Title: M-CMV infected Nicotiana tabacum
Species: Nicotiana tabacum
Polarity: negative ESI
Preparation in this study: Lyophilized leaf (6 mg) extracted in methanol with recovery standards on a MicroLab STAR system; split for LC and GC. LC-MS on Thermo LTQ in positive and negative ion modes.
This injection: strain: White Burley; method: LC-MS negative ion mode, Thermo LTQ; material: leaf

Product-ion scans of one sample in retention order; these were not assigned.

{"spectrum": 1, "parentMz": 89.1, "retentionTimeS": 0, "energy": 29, "mzs": [59.0,71.0,88.8], "intensities": [0.1,0.1,100.0]}

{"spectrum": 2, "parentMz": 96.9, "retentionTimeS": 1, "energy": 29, "mzs": [52.7,96.8], "intensities": [3.8,100.0]}

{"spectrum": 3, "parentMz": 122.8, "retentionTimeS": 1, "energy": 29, "mzs": [59.8,90.9,93.1,103.7,104.8,105.9,123.0], "intensities": [7.8,3.2,2.1,6.9,12.7,3.7,100.0]}

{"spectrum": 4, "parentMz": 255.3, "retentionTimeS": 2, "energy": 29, "mzs": [135.1,147.9,149.3,179.2,192.1,192.9,195.3,210.0,211.2,212.1,223.2,224.4,226.9,236.3,237.0,242.1,255.2], "intensities": [4.4,5.6,4.6,6.2,25.9,5.1,9.2,7.1,31.7,6.8,5.3,8.4,10.7,6.2,87.0,6.7,100.0]}

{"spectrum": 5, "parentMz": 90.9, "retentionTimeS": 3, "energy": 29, "mzs": [71.0,88.7,90.8], "intensities": [0.6,1.0,100.0]}

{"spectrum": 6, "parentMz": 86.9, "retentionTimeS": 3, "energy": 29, "mzs": [85.9,86.9], "intensities": [8.1,100.0]}

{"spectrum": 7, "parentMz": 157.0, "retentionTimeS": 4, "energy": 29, "mzs": [112.7,114.0,138.9,139.9,156.9], "intensities": [5.3,0.6,5.3,0.6,100.0]}

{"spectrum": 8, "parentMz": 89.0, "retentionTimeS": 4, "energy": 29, "mzs": [59.9,88.8], "intensities": [0.1,100.0]}

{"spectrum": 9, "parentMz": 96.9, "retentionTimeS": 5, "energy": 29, "mzs": [52.7,96.7], "intensities": [2.7,100.0]}

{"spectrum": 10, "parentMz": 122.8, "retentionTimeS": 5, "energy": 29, "mzs": [58.8,59.8,94.0,103.7,104.6,122.9], "intensities": [8.7,6.1,2.7,7.1,12.7,100.0]}

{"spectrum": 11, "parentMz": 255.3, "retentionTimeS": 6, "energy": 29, "mzs": [127.1,138.9,150.1,175.2,181.2,192.0,194.9,209.4,210.2,211.1,211.8,228.0,235.0,236.6,237.3,238.2,255.3], "intensities": [1.7,2.9,2.4,1.5,2.3,3.0,3.5,2.9,7.7,15.2,3.6,1.1,3.5,19.2,26.2,14.8,100.0]}

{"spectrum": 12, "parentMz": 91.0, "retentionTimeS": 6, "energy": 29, "mzs": [72.0,88.7,90.8], "intensities": [0.1,1.1,100.0]}

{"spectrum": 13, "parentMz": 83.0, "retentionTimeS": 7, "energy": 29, "mzs": [82.7], "intensities": [100.0]}

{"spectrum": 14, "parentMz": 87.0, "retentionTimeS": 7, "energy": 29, "mzs": [85.9,86.8], "intensities": [5.3,100.0]}

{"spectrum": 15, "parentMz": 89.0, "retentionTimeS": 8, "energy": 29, "mzs": [87.9,88.8], "intensities": [4.2,100.0]}

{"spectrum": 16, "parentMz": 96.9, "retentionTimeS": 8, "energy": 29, "mzs": [52.6,96.7], "intensities": [4.0,100.0]}

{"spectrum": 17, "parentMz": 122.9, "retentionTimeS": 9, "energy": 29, "mzs": [58.8,59.9,60.9,79.8,90.0,93.0,94.2,96.9,103.7,104.6,105.9,122.9], "intensities": [9.0,9.1,1.1,6.1,1.7,3.7,2.2,1.7,7.5,8.6,1.8,100.0]}

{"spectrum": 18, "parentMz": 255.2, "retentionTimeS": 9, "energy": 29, "mzs": [127.9,171.1,182.1,192.3,193.1,210.5,214.1,225.2,234.5,237.2,238.2,250.6,255.5], "intensities": [8.0,6.7,4.2,8.5,12.9,7.0,5.7,6.7,9.7,70.6,24.9,6.6,100.0]}

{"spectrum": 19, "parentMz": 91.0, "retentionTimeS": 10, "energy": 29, "mzs": [72.9,88.9,90.8], "intensities": [0.1,1.2,100.0]}

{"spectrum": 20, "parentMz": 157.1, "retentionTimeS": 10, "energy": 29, "mzs": [110.9,112.8,129.0,138.2,139.0,157.0], "intensities": [1.4,5.3,0.5,0.8,3.5,100.0]}

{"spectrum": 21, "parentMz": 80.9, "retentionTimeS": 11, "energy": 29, "mzs": [80.8], "intensities": [100.0]}

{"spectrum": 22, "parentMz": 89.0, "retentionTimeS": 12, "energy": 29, "mzs": [75.1,88.8], "intensities": [0.1,100.0]}

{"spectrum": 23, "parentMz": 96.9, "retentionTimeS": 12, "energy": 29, "mzs": [52.7,96.8], "intensities": [4.1,100.0]}

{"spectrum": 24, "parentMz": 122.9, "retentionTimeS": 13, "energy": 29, "mzs": [58.6,59.8,79.0,94.0,103.8,104.8,106.0,122.9], "intensities": [2.8,8.0,1.0,3.8,6.6,8.8,8.4,100.0]}

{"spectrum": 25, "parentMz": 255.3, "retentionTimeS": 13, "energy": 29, "mzs": [98.7,156.9,160.7,170.9,185.1,194.0,211.1,211.8,213.0,219.1,223.3,225.6,227.0,234.5,236.0,237.0,238.1,242.3,255.4], "intensities": [1.8,3.0,10.9,3.0,5.4,3.9,21.7,3.9,22.4,14.5,6.7,9.4,11.6,12.0,16.6,40.0,18.8,9.5,100.0]}

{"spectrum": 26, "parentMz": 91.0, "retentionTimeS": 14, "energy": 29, "mzs": [71.0,72.0,88.9,90.8], "intensities": [0.5,0.1,1.6,100.0]}

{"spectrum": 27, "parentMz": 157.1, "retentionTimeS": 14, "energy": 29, "mzs": [113.0,139.0,157.0], "intensities": [3.5,2.9,100.0]}

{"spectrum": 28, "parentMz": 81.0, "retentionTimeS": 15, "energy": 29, "mzs": [80.6], "intensities": [100.0]}

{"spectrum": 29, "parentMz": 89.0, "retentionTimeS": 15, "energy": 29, "mzs": [87.9,88.8], "intensities": [5.6,100.0]}

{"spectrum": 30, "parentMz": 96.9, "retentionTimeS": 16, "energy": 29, "mzs": [52.8,96.6], "intensities": [2.8,100.0]}

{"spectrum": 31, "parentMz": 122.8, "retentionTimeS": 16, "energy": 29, "mzs": [58.7,59.7,77.7,92.8,93.8,94.8,101.6,103.8,104.8,105.9,122.8], "intensities": [4.8,4.6,6.5,3.0,2.1,3.9,2.9,8.2,6.0,2.6,100.0]}

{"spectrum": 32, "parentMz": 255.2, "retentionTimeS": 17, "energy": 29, "mzs": [158.3,167.7,182.1,191.0,192.2,192.9,197.3,209.2,210.1,211.1,213.0,225.3,227.1,235.3,236.5,237.1,238.2,245.8,255.1], "intensities": [6.1,2.9,2.2,6.2,6.7,6.0,3.9,3.0,2.3,4.9,7.0,3.0,2.4,21.8,23.2,47.6,7.6,2.2,100.0]}

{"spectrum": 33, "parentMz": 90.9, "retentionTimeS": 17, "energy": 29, "mzs": [89.7,90.8], "intensities": [19.3,100.0]}

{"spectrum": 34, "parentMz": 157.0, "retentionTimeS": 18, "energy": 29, "mzs": [110.9,113.0,129.0,129.9,137.9,139.0,156.9], "intensities": [1.2,4.2,0.6,0.8,1.0,3.8,100.0]}

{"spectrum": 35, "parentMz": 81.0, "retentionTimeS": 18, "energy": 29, "mzs": [80.7], "intensities": [100.0]}

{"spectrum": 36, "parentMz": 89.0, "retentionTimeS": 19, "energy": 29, "mzs": [88.0,88.8], "intensities": [5.5,100.0]}

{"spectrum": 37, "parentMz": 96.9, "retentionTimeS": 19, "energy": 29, "mzs": [52.7,96.7], "intensities": [4.0,100.0]}

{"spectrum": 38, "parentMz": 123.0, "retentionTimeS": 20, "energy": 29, "mzs": [58.8,59.6,60.9,79.7,93.8,103.8,105.0,122.9], "intensities": [5.6,8.0,2.5,2.5,3.5,5.8,12.6,100.0]}

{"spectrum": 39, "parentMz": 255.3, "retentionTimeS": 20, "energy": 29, "mzs": [192.3,196.2,197.0,210.0,211.1,212.2,225.0,228.1,236.9,238.0,240.3,255.3], "intensities": [5.9,4.2,3.6,6.2,13.2,4.0,6.8,3.2,80.9,19.6,5.6,100.0]}

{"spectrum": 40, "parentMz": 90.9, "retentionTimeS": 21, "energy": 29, "mzs": [88.9,90.8], "intensities": [1.3,100.0]}
